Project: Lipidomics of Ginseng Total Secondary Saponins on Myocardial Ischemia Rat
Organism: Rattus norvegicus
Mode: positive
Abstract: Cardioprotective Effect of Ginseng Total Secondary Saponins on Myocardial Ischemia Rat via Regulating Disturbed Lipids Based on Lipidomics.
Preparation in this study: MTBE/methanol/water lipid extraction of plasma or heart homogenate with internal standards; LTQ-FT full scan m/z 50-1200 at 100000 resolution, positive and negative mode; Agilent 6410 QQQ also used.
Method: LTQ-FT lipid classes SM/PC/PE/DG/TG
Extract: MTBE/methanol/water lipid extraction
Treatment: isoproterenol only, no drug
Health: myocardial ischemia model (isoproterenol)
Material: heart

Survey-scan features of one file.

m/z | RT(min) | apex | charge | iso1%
1009.626 | 8.45 | 3.7e4 | 1 | 52
548.371 | 8.45 | 2.8e4 | - | -
959.610 | 8.45 | 9.1e3 | - | -
502.290 | 8.47 | 2.2e4 | - | -
572.371 | 8.48 | 2.9e4 | - | -
403.232 | 8.50 | 6.1e4 | 1 | 22
425.214 | 8.50 | 4.2e4 | - | -
420.259 | 8.50 | 1.0e4 | - | -
827.439 | 8.53 | 4.4e4 | 1 | 41
713.198 | 8.53 | 1.3e4 | - | -
506.324 | 8.55 | 1.4e4 | - | -
426.218 | 8.55 | 9.5e3 | - | -
705.268 | 8.60 | 1.4e4 | - | -
644.207 | 8.61 | 4.5e4 | 1 | 49
510.355 | 8.61 | 4.3e4 | - | -
712.195 | 8.61 | 3.0e4 | - | -
712.245 | 8.61 | 2.4e4 | - | -
548.371 | 8.63 | 1.5e4 | - | -
451.282 | 8.63 | 9.9e3 | - | -
473.264 | 8.66 | 6.0e3 | - | -
468.309 | 8.68 | 2.5e4 | 1 | 28
508.376 | 8.68 | 2.1e4 | - | -
583.324 | 8.69 | 1.9e4 | 1 | 33
601.334 | 8.73 | 4.5e4 | 1 | 29
645.298 | 8.73 | 7.1e3 | - | -
618.361 | 8.74 | 5.5e4 | 1 | 32
623.316 | 8.74 | 3.1e4 | 1 | 26
425.215 | 8.76 | 1.5e4 | - | -
927.661 | 8.76 | 1.0e4 | - | -
440.373 | 8.76 | 7.2e3 | - | -
526.314 | 8.81 | 9.2e4 | 1 | 24
548.296 | 8.81 | 1.8e4 | - | -
556.340 | 8.82 | 1.0e4 | - | -
701.493 | 8.92 | 4.9e4 | 1 | 37
814.577 | 8.92 | 4.3e4 | 1 | 47
525.374 | 8.92 | 4.1e4 | - | -
546.353 | 8.92 | 1.5e4 | - | -
793.599 | 9.02 | 9.6e3 | - | -
482.324 | 9.04 | 6.1e4 | 1 | 21
504.306 | 9.04 | 1.2e4 | - | -
696.537 | 9.04 | 9.4e3 | 1 | 39
679.511 | 9.06 | 3.1e4 | 1 | 43
428.373 | 9.06 | 1.5e4 | - | -
809.621 | 9.06 | 1.0e4 | - | -
547.356 | 9.12 | 6.2e4 | - | -
525.360 | 9.12 | 1.3e4 | - | -
1069.717 | 9.13 | 1.6e4 | - | -
524.371 | 9.17 | 2.8e6 | 1 | 25
546.353 | 9.17 | 2.6e5 | - | -
1047.735 | 9.17 | 1.1e5 | 1 | 61
562.327 | 9.17 | 1.8e4 | - | -
1005.688 | 9.20 | 9.3e4 | 1 | 50
482.324 | 9.21 | 1.1e6 | 1 | 22
504.306 | 9.21 | 9.0e4 | - | -
985.622 | 9.21 | 3.6e4 | 1 | 43
526.288 | 9.21 | 1.2e4 | - | -
963.641 | 9.23 | 2.5e5 | 1 | 54
482.290 | 9.24 | 6.7e3 | - | -
505.309 | 9.26 | 2.0e4 | - | -
484.331 | 9.26 | 1.6e4 | - | -
934.614 | 9.37 | 1.7e4 | - | -
470.324 | 9.38 | 1.4e5 | 1 | 22
453.297 | 9.38 | 8.7e4 | 1 | 21
905.587 | 9.38 | 3.0e4 | 1 | 39
435.287 | 9.38 | 2.1e4 | - | -
927.569 | 9.38 | 1.9e4 | 1 | 34
558.355 | 9.38 | 1.1e4 | - | -
475.279 | 9.40 | 4.5e4 | 1 | 25
792.595 | 9.40 | 2.1e4 | 1 | 59
809.622 | 9.40 | 1.0e4 | - | -
644.207 | 9.40 | 8.4e3 | - | -
704.264 | 9.40 | 6.0e3 | - | -
508.340 | 9.42 | 1.8e4 | - | -
696.537 | 9.42 | 1.6e4 | - | -
497.261 | 9.42 | 1.3e4 | - | -
442.389 | 9.48 | 1.8e4 | - | -
510.392 | 9.48 | 9.6e3 | - | -
538.387 | 9.63 | 2.0e4 | - | -
468.405 | 9.63 | 6.5e3 | - | -
496.340 | 9.73 | 1.2e4 | - | -
461.264 | 9.85 | 9.6e3 | - | -
793.599 | 9.85 | 9.5e3 | - | -
809.621 | 9.87 | 1.1e4 | - | -
591.296 | 9.87 | 9.4e3 | - | -
654.331 | 10.06 | 2.0e4 | 1 | 36
552.402 | 10.07 | 1.0e4 | - | -
510.355 | 10.14 | 7.8e3 | - | -
470.420 | 10.28 | 5.2e3 | - | -
701.493 | 10.44 | 1.3e5 | 1 | 34
814.577 | 10.44 | 1.2e5 | 1 | 45
927.660 | 10.44 | 1.5e4 | 1 | 67
717.466 | 10.46 | 8.0e3 | - | -
588.409 | 10.51 | 5.7e3 | - | -
733.453 | 10.54 | 7.4e3 | 1 | 61
717.457 | 10.62 | 1.6e5 | 1 | 46
738.387 | 10.62 | 3.5e4 | 1 | 35
404.236 | 10.62 | 6.3e3 | - | -
490.426 | 10.62 | 5.2e3 | - | -
467.313 | 10.64 | 3.9e4 | 1 | 26
489.295 | 10.64 | 3.7e4 | 1 | 27
484.340 | 10.64 | 1.9e4 | - | -
484.436 | 10.66 | 7.0e3 | - | -
554.176 | 10.74 | 1.2e4 | - | -
510.452 | 10.74 | 1.1e4 | - | -
403.232 | 10.75 | 4.1e4 | - | -
425.214 | 10.75 | 1.7e4 | 1 | 23
413.266 | 10.75 | 9.5e3 | - | -
603.269 | 10.75 | 7.3e3 | - | -
443.392 | 10.83 | 7.9e3 | - | -
559.418 | 10.83 | 6.5e3 | - | -
463.318 | 10.85 | 1.2e4 | - | -
947.501 | 10.87 | 2.1e4 | 1 | 56
904.692 | 10.88 | 6.9e3 | - | -
442.389 | 10.90 | 3.8e4 | - | -
447.344 | 10.90 | 2.3e4 | - | -
810.625 | 10.90 | 6.2e3 | - | -
969.484 | 10.90 | 5.9e3 | - | -
942.546 | 10.92 | 9.2e4 | 1 | 48
679.511 | 10.92 | 5.6e4 | 1 | 43
925.520 | 10.92 | 5.4e4 | 1 | 53
793.599 | 10.92 | 1.4e4 | - | -
696.537 | 10.92 | 1.3e4 | 1 | 37
860.666 | 10.93 | 9.2e3 | - | -
816.641 | 10.93 | 6.2e3 | - | -
816.584 | 10.93 | 6.0e3 | - | -
590.237 | 10.93 | 5.9e3 | - | -
498.452 | 10.95 | 6.3e3 | - | -
524.467 | 10.96 | 8.7e3 | - | -
772.613 | 10.96 | 8.2e3 | - | -
907.508 | 10.96 | 6.1e3 | - | -
814.577 | 10.98 | 7.3e4 | 1 | 39
927.661 | 10.98 | 1.2e4 | - | -
815.491 | 10.98 | 1.0e4 | - | -
717.467 | 10.98 | 5.7e3 | - | -
803.542 | 11.04 | 2.4e5 | 1 | 50
429.240 | 11.04 | 7.4e4 | 1 | 26
819.516 | 11.04 | 5.7e4 | 1 | 41
414.270 | 11.04 | 2.7e4 | - | -
454.293 | 11.06 | 3.1e4 | 1 | 31
803.512 | 11.09 | 7.1e3 | - | -
431.238 | 11.09 | 6.8e3 | - | -
413.266 | 11.11 | 1.0e5 | - | -
798.587 | 11.11 | 7.1e4 | 1 | 58
676.679 | 11.11 | 6.3e3 | - | -
944.563 | 11.23 | 3.6e4 | 1 | 39
880.510 | 11.23 | 2.0e4 | - | -
512.467 | 11.23 | 1.8e4 | - | -
463.378 | 11.25 | 4.6e4 | - | -
403.233 | 11.25 | 4.0e4 | - | -
425.215 | 11.25 | 1.7e4 | - | -
927.536 | 11.25 | 1.6e4 | - | -
863.484 | 11.25 | 1.1e4 | - | -
441.189 | 11.31 | 7.2e3 | - | -
930.525 | 11.34 | 2.3e4 | 1 | 53
942.546 | 11.36 | 2.0e5 | 1 | 48
925.520 | 11.36 | 1.1e5 | 1 | 44
701.493 | 11.36 | 1.1e5 | 1 | 36
947.502 | 11.36 | 3.0e4 | - | -
856.509 | 11.36 | 1.4e4 | - | -
442.389 | 11.36 | 9.8e3 | - | -
814.577 | 11.38 | 1.1e5 | 1 | 46
927.661 | 11.38 | 2.3e4 | - | -
696.537 | 11.38 | 2.3e4 | - | -
473.318 | 11.39 | 3.1e4 | - | -
490.345 | 11.39 | 2.6e4 | - | -
884.546 | 11.41 | 1.8e4 | - | -
867.504 | 11.42 | 3.4e4 | - | -
882.525 | 11.48 | 5.6e5 | 1 | 48
865.498 | 11.48 | 2.9e5 | 1 | 46
679.511 | 11.48 | 1.0e5 | 1 | 37
792.595 | 11.48 | 7.7e4 | 1 | 36
887.480 | 11.48 | 7.0e4 | - | -
809.621 | 11.48 | 4.6e4 | 1 | 34
599.503 | 11.48 | 3.1e4 | 1 | 46
860.542 | 11.53 | 2.2e4 | - | -
836.543 | 11.56 | 2.8e4 | 1 | 41
801.552 | 11.61 | 9.9e4 | 1 | 43
868.509 | 11.65 | 2.2e4 | - | -
851.483 | 11.67 | 1.5e4 | - | -
403.232 | 11.70 | 2.1e4 | - | -
413.266 | 11.72 | 1.7e4 | - | -
878.569 | 11.75 | 2.3e5 | 1 | 53
675.543 | 11.75 | 1.3e5 | - | -
865.498 | 11.76 | 2.8e5 | 1 | 45
887.480 | 11.76 | 2.7e5 | 1 | 43
429.373 | 11.76 | 1.2e5 | - | -
469.365 | 11.76 | 6.3e4 | - | -
599.503 | 11.76 | 4.4e4 | - | -
814.577 | 11.78 | 1.6e5 | 1 | 42
889.498 | 11.78 | 6.9e4 | - | -
701.558 | 11.79 | 1.3e6 | 1 | 42
778.537 | 11.79 | 2.2e5 | 1 | 55
723.540 | 11.79 | 1.1e5 | - | -
884.542 | 11.79 | 5.4e4 | 1 | 65
780.554 | 11.81 | 1.8e5 | 1 | 46
826.535 | 11.84 | 2.7e4 | - | -
854.568 | 11.85 | 5.0e5 | 1 | 59
804.553 | 11.85 | 2.5e5 | 1 | 47
876.551 | 11.85 | 4.8e4 | - | -
431.352 | 11.88 | 5.8e4 | - | -
900.558 | 11.90 | 1.9e4 | - | -
704.521 | 11.90 | 1.4e4 | - | -
599.503 | 11.91 | 3.1e4 | - | -
830.568 | 11.93 | 1.7e6 | 1 | 49
754.537 | 11.93 | 1.7e5 | 1 | 46
788.543 | 11.93 | 1.4e5 | 1 | 50
896.540 | 11.93 | 7.0e4 | 1 | 57
852.550 | 11.93 | 5.9e4 | - | -
808.512 | 11.93 | 5.0e4 | - | -
879.514 | 11.93 | 3.1e4 | - | -
809.622 | 11.93 | 3.0e4 | - | -
696.537 | 11.93 | 1.8e4 | - | -
793.598 | 11.94 | 3.8e4 | - | -
680.514 | 11.94 | 3.7e4 | - | -
689.559 | 11.96 | 4.3e4 | 1 | 61
730.537 | 11.98 | 1.3e5 | 1 | 33
780.553 | 12.01 | 4.9e5 | 1 | 45
876.559 | 12.01 | 1.1e5 | 1 | 47
792.552 | 12.01 | 3.5e4 | - | -
856.584 | 12.01 | 3.0e4 | - | -
788.522 | 12.02 | 3.6e5 | 1 | 46
756.553 | 12.05 | 4.6e5 | 1 | 38
832.585 | 12.05 | 1.3e5 | 1 | 54
806.568 | 12.07 | 3.1e6 | 1 | 49
902.575 | 12.07 | 1.0e5 | 1 | 49
403.284 | 12.07 | 9.7e4 | - | -
828.551 | 12.07 | 7.9e4 | - | -
878.575 | 12.10 | 8.7e4 | 1 | 45
782.568 | 12.11 | 2.8e6 | 1 | 45
804.550 | 12.11 | 1.0e5 | 1 | 40
768.553 | 12.13 | 1.4e5 | 1 | 57
764.522 | 12.14 | 1.3e5 | - | -
764.543 | 12.14 | 5.1e4 | - | -
744.553 | 12.16 | 8.4e4 | 1 | 44
403.284 | 12.17 | 9.2e4 | 2 | 43
844.525 | 12.17 | 3.6e4 | 1 | 44
806.568 | 12.19 | 3.1e6 | 1 | 48
725.557 | 12.19 | 3.7e4 | - | -
703.574 | 12.20 | 2.1e6 | 1 | 43
740.522 | 12.20 | 2.3e5 | 1 | 43
706.537 | 12.22 | 2.0e5 | 1 | 52
832.584 | 12.23 | 5.3e5 | 1 | 48
729.590 | 12.25 | 1.4e5 | - | -
764.521 | 12.26 | 6.4e5 | 1 | 55
732.553 | 12.26 | 3.2e5 | 1 | 56
782.568 | 12.31 | 4.8e6 | 1 | 44
904.590 | 12.32 | 1.8e5 | 1 | 46
790.537 | 12.32 | 1.0e5 | - | -
758.568 | 12.37 | 4.3e6 | 1 | 44
808.584 | 12.38 | 1.1e6 | 1 | 47
792.591 | 12.38 | 6.9e4 | - | -
784.584 | 12.43 | 3.3e6 | 1 | 45
740.522 | 12.43 | 3.8e5 | 1 | 42
720.553 | 12.43 | 9.2e4 | - | -
716.521 | 12.46 | 2.6e5 | 1 | 47
766.537 | 12.46 | 2.4e5 | 1 | 42
796.584 | 12.47 | 4.2e5 | 1 | 50
746.569 | 12.47 | 1.0e5 | - | -
768.589 | 12.50 | 4.5e5 | 1 | 47
417.300 | 12.52 | 1.1e5 | 2 | 49
834.599 | 12.53 | 3.7e6 | 1 | 51
772.584 | 12.53 | 3.5e5 | 1 | 35
742.537 | 12.53 | 2.9e5 | 1 | 49
856.581 | 12.53 | 8.6e4 | - | -
794.605 | 12.55 | 2.0e5 | 1 | 35
744.589 | 12.56 | 1.2e5 | - | -
734.568 | 12.59 | 3.8e6 | 1 | 43
731.605 | 12.59 | 6.5e5 | 1 | 54
760.584 | 12.61 | 2.1e6 | 1 | 46
792.553 | 12.61 | 6.4e5 | 1 | 54
836.616 | 12.61 | 2.8e5 | 1 | 48
810.599 | 12.67 | 6.0e6 | 1 | 50
405.300 | 12.67 | 1.7e5 | - | -
786.570 | 12.70 | 1.7e5 | 1 | 33
786.599 | 12.73 | 4.9e6 | 1 | 48
786.550 | 12.76 | 4.4e4 | - | -
768.553 | 12.77 | 1.2e6 | 1 | 45
836.615 | 12.77 | 2.6e5 | 1 | 51
718.536 | 12.77 | 5.9e4 | - | -
634.540 | 12.79 | 3.8e5 | 1 | 54
748.585 | 12.79 | 5.1e4 | - | -
812.616 | 12.82 | 4.0e5 | 1 | 60
824.615 | 12.82 | 3.0e5 | 1 | 59
720.589 | 12.82 | 2.9e5 | 1 | 37
744.553 | 12.83 | 1.1e6 | 1 | 46
774.600 | 12.83 | 2.3e5 | 1 | 44
746.605 | 12.85 | 5.8e5 | 1 | 52
796.621 | 12.85 | 1.1e5 | - | -
838.631 | 12.86 | 6.8e5 | 1 | 56
794.568 | 12.86 | 2.3e5 | 1 | 62
800.615 | 12.86 | 1.9e5 | 1 | 54
782.569 | 12.89 | 9.6e4 | - | -
770.570 | 12.89 | 6.4e4 | - | -
762.600 | 12.94 | 1.3e6 | 1 | 47
796.584 | 12.94 | 3.4e5 | 1 | 55
864.646 | 12.94 | 3.5e4 | - | -
788.614 | 12.95 | 4.8e6 | 1 | 45
759.637 | 12.98 | 6.9e5 | 1 | 45
788.586 | 12.98 | 1.6e5 | 1 | 31
788.676 | 12.98 | 3.7e4 | - | -
788.510 | 12.98 | 2.7e4 | - | -
814.631 | 13.00 | 3.5e5 | 1 | 48
826.572 | 13.00 | 6.2e4 | - | -
811.668 | 13.01 | 4.8e5 | 1 | 59
785.652 | 13.03 | 4.8e5 | 1 | 48
566.551 | 13.03 | 9.1e4 | - | -
824.652 | 13.03 | 5.7e4 | - | -
636.555 | 13.04 | 2.3e5 | 1 | 47
644.560 | 13.06 | 4.6e4 | - | -
746.568 | 13.07 | 4.3e5 | 1 | 41
776.616 | 13.07 | 5.4e4 | - | -
686.571 | 13.09 | 1.2e5 | 1 | 39
761.653 | 13.09 | 5.6e4 | - | -
802.631 | 13.10 | 2.0e5 | 1 | 40
638.571 | 13.10 | 1.4e5 | - | -
748.621 | 13.12 | 1.3e5 | 1 | 45
773.652 | 13.13 | 2.6e5 | 1 | 50
723.511 | 13.15 | 9.5e4 | 1 | 46
680.479 | 13.16 | 1.3e6 | 1 | 44
663.453 | 13.16 | 5.4e5 | 1 | 39
731.490 | 13.16 | 7.1e4 | - | -
799.668 | 13.18 | 3.3e5 | 1 | 50
688.586 | 13.19 | 4.4e4 | - | -
662.571 | 13.22 | 9.1e5 | 1 | 45
683.500 | 13.22 | 2.0e5 | 1 | 49
667.526 | 13.22 | 1.6e5 | 1 | 36
790.632 | 13.24 | 1.1e5 | 1 | 48
892.679 | 13.25 | 5.1e4 | - | -
946.719 | 13.25 | 5.0e4 | - | -
704.582 | 13.25 | 4.6e4 | - | -
816.647 | 13.27 | 1.5e5 | 1 | 68
843.666 | 13.27 | 2.9e4 | - | -
813.683 | 13.28 | 1.7e6 | 1 | 52
638.571 | 13.28 | 2.2e5 | 1 | 42
643.526 | 13.28 | 5.3e4 | - | -
406.842 | 13.28 | 4.1e4 | - | -
648.629 | 13.28 | 2.5e4 | - | -
787.668 | 13.30 | 1.5e6 | 1 | 48
809.650 | 13.30 | 8.1e4 | 1 | 62
835.666 | 13.30 | 7.1e4 | 1 | 58
659.501 | 13.30 | 5.4e4 | - | -
842.663 | 13.31 | 4.5e4 | - | -
868.679 | 13.31 | 3.8e4 | - | -
825.624 | 13.31 | 2.5e4 | - | -
594.582 | 13.36 | 6.9e4 | - | -
646.612 | 13.37 | 1.0e5 | 1 | 47
810.624 | 13.37 | 1.3e4 | - | -
620.597 | 13.39 | 6.5e4 | 1 | 56
648.592 | 13.39 | 4.2e4 | - | -
668.594 | 13.39 | 2.2e4 | - | -
690.602 | 13.42 | 3.9e4 | - | -
789.685 | 13.43 | 2.4e4 | - | -
654.566 | 13.45 | 2.9e4 | - | -
400.841 | 13.46 | 2.1e4 | - | -
801.683 | 13.48 | 6.9e5 | 1 | 50
680.582 | 13.48 | 1.1e5 | 1 | 42
823.666 | 13.48 | 8.5e4 | 1 | 53
827.699 | 13.50 | 5.3e4 | 1 | 56
706.598 | 13.51 | 6.7e4 | - | -
620.561 | 13.51 | 4.9e4 | - | -
608.597 | 13.51 | 2.0e4 | - | -
744.592 | 13.54 | 3.4e5 | 1 | 48
727.565 | 13.54 | 4.7e4 | 1 | 71
765.521 | 13.54 | 4.7e4 | 1 | 58
749.547 | 13.54 | 4.4e4 | 1 | 65
810.625 | 13.54 | 1.6e4 | - | -
634.613 | 13.56 | 5.4e4 | 1 | 47
974.749 | 13.57 | 5.4e4 | - | -
844.678 | 13.57 | 3.1e4 | 1 | 40
650.644 | 13.57 | 2.9e4 | - | -
640.587 | 13.57 | 2.5e4 | - | -
894.694 | 13.57 | 2.3e4 | - | -
815.580 | 13.57 | 1.4e4 | - | -
792.552 | 13.59 | 7.9e3 | - | -
787.603 | 13.60 | 9.9e3 | - | -
870.694 | 13.63 | 3.3e4 | 1 | 49
841.715 | 13.63 | 3.0e4 | - | -
837.681 | 13.65 | 1.5e5 | 1 | 44
853.655 | 13.65 | 3.7e4 | - | -
815.647 | 13.65 | 1.6e4 | - | -
815.631 | 13.65 | 1.0e4 | - | -
768.553 | 13.66 | 9.1e3 | - | -
815.699 | 13.68 | 1.4e6 | 1 | 54
407.850 | 13.68 | 3.6e4 | 2 | 47
648.628 | 13.69 | 2.1e5 | 1 | 47
622.613 | 13.69 | 1.2e5 | - | -
670.610 | 13.69 | 4.6e4 | - | -
812.697 | 13.71 | 1.9e4 | - | -
686.584 | 13.71 | 1.9e4 | 1 | 43
630.618 | 13.73 | 4.1e4 | 1 | 50
650.635 | 13.74 | 2.1e4 | - | -
845.684 | 13.74 | 1.6e4 | - | -
682.597 | 13.76 | 8.2e4 | 1 | 40
846.616 | 13.76 | 4.9e4 | 1 | 58
708.613 | 13.77 | 5.5e4 | 1 | 35
792.551 | 13.77 | 6.6e3 | - | -
729.542 | 13.79 | 1.2e4 | - | -
817.716 | 13.80 | 1.1e4 | - | -
622.577 | 13.82 | 8.8e4 | 1 | 45
643.506 | 13.82 | 6.7e4 | 1 | 29
